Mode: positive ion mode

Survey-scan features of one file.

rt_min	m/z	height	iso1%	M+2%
17.27	736.523	4.2e1	-	-
17.27	681.490	3.6e1	-	-
17.27	679.687	3.0e1	-	-
17.27	575.397	3.0e1	-	-
17.27	492.445	2.9e1	-	-
17.27	938.761	2.4e1	-	-
17.27	974.800	2.3e1	-	-
17.27	385.297	1.9e1	-	-
17.28	583.587	5.2e1	-	-
17.28	684.622	4.5e1	-	-
17.28	734.778	4.1e1	-	-
17.28	736.535	3.4e1	-	-
17.28	668.590	3.0e1	-	-
17.28	748.534	2.9e1	-	-
17.28	742.714	2.1e1	-	-
17.28	627.575	3.7e1	-	-
17.28	653.671	3.6e1	-	-
17.28	484.475	3.2e1	-	-
17.28	1084.746	3.2e1	-	-
17.28	478.436	2.2e1	-	-
17.28	668.690	1.8e1	-	-
17.28	339.340	1.8e1	-	-
17.29	621.613	6.2e1	-	-
17.29	603.557	5.2e1	-	-
17.29	651.656	5.1e1	-	-
17.29	399.312	4.5e1	-	-
17.29	665.661	4.3e1	-	-
17.29	659.615	3.6e1	-	-
17.29	693.696	2.8e1	-	-
17.29	532.354	1.7e1	-	-
17.30	623.624	5.8e1	-	-
17.30	611.617	4.5e1	-	-
17.30	716.685	3.3e1	-	-
17.30	657.589	3.1e1	-	-
17.30	726.684	3.1e1	-	-
17.30	728.684	3.0e1	-	-
17.30	401.936	2.9e1	-	-
17.30	482.462	2.8e1	-	-
17.30	513.408	1.6e1	-	-
17.31	581.570	6.5e1	-	-
17.31	611.630	4.7e1	-	-
17.31	496.475	4.6e1	-	-
17.31	838.820	4.0e1	-	-
17.31	677.666	3.8e1	-	-
17.31	619.433	2.6e1	-	-
17.31	666.816	2.4e1	-	-
17.31	490.443	1.8e1	-	-
17.31	429.296	1.8e1	-	-
17.32	600.542	5.4e1	-	-
17.32	583.597	4.7e1	-	-
17.32	487.356	4.5e1	-	-
17.32	413.261	4.3e1	-	-
17.32	715.667	2.0e1	-	-
17.33	623.614	6.3e1	-	-
17.33	129.986	3.9e1	-	-
17.33	682.615	3.9e1	-	-
17.33	689.666	3.2e1	-	-
17.33	571.487	2.9e1	-	-
17.33	673.875	2.7e1	-	-
17.33	488.388	2.6e1	-	-
17.33	505.435	1.7e1	-	-
17.34	577.530	5.0e1	-	-
17.34	706.698	4.2e1	-	-
17.34	673.623	3.7e1	-	-
17.34	447.903	2.7e1	-	-
17.34	243.947	2.2e1	-	-
17.34	385.287	1.8e1	-	-
17.34	770.835	5.6e1	-	-
17.34	656.598	5.0e1	-	-
17.34	570.587	4.5e1	-	-
17.34	338.336	3.8e1	-	-
17.34	523.497	3.6e1	-	-
17.34	629.571	3.2e1	-	-
17.34	570.461	3.0e1	-	-
17.34	529.420	2.9e1	-	-
17.34	186.141	1.6e1	-	-
17.35	617.566	5.5e1	-	-
17.35	726.670	3.6e1	-	-
17.35	484.481	2.6e1	-	-
17.35	450.397	1.4e1	-	-
17.36	621.595	6.4e1	-	-
17.36	520.476	5.1e1	-	-
17.36	563.516	5.0e1	-	-
17.36	612.623	4.6e1	-	-
17.36	569.577	3.9e1	-	-
17.36	691.668	3.7e1	-	-
17.36	544.475	3.3e1	-	-
17.36	639.651	3.2e1	-	-
17.36	530.453	3.2e1	-	-
17.36	667.702	2.6e1	-	-
17.36	741.864	2.6e1	-	-
17.36	378.323	1.7e1	-	-
17.37	534.500	6.4e1	-	-
17.37	652.661	6.0e1	-	-
17.37	553.545	5.9e1	-	-
17.37	651.642	4.9e1	-	-
17.37	631.579	4.8e1	-	-
17.37	661.631	4.8e1	-	-
17.37	561.501	4.2e1	-	-
17.37	547.486	3.6e1	-	-
